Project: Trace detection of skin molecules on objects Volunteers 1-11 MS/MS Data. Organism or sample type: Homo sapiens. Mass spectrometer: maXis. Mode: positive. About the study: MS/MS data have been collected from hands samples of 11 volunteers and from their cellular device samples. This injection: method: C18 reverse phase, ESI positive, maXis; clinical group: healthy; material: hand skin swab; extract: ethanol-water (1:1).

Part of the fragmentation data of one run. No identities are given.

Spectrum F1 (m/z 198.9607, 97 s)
dominant (60-100%)	174.973
major (25-60%)	86.094 / 121.906 / 134.941 / 147.962 / 156.966 / 158.965 / 170.053 / 175.109 / 175.970 / 176.021 / 177.030 / 198.962
minor (5-25%)	159.006 / 192.982

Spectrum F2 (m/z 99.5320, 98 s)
dominant (60-100%)	99.533
major (25-60%)	88.026

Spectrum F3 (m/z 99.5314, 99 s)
dominant (60-100%)	87.947
major (25-60%)	87.977

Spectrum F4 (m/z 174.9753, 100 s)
dominant (60-100%)	158.002 / 174.974
major (25-60%)	96.088 / 115.094 / 130.090 / 132.991 / 156.958 / 158.019
minor (5-25%)	156.914

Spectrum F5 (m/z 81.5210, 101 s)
dominant (60-100%)	79.019

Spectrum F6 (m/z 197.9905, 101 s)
dominant (60-100%)	174.973
major (25-60%)	182.107
minor (5-25%)	125.029 / 134.948 / 156.960 / 157.957 / 158.003 / 167.066 / 168.919 / 168.976 / 168.999 / 169.126 / 169.193 / 176.012 / 176.969 / 194.987 / 195.006

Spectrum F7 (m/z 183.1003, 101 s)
dominant (60-100%)	97.970
major (25-60%)	141.959 / 159.971 / 183.098
minor (5-25%)	77.934 / 97.992 / 99.969 / 101.954 / 126.965 / 161.971 / 168.986
trace (0-5%)	139.857

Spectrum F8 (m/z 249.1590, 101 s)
dominant (60-100%)	135.050 / 136.074
major (25-60%)	112.926 / 154.081 / 225.142
minor (5-25%)	99.985 / 137.084 / 226.955
trace (0-5%)	199.790

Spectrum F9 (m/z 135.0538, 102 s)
dominant (60-100%)	135.052
minor (5-25%)	90.083 / 101.078 / 114.000

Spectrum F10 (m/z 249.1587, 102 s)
dominant (60-100%)	136.072
major (25-60%)	135.051 / 137.074
minor (5-25%)	125.136 / 152.948 / 187.068 / 190.863 / 249.160

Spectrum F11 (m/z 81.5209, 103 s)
dominant (60-100%)	79.018
major (25-60%)	78.324 / 79.113 / 79.332
minor (5-25%)	79.178 / 79.566

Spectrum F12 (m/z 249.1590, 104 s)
dominant (60-100%)	135.054 / 136.076
major (25-60%)	134.867 / 137.077 / 187.068 / 190.888 / 214.921 / 225.098 / 229.060 / 229.994 / 232.083 / 235.981
minor (5-25%)	191.047 / 192.077 / 196.086
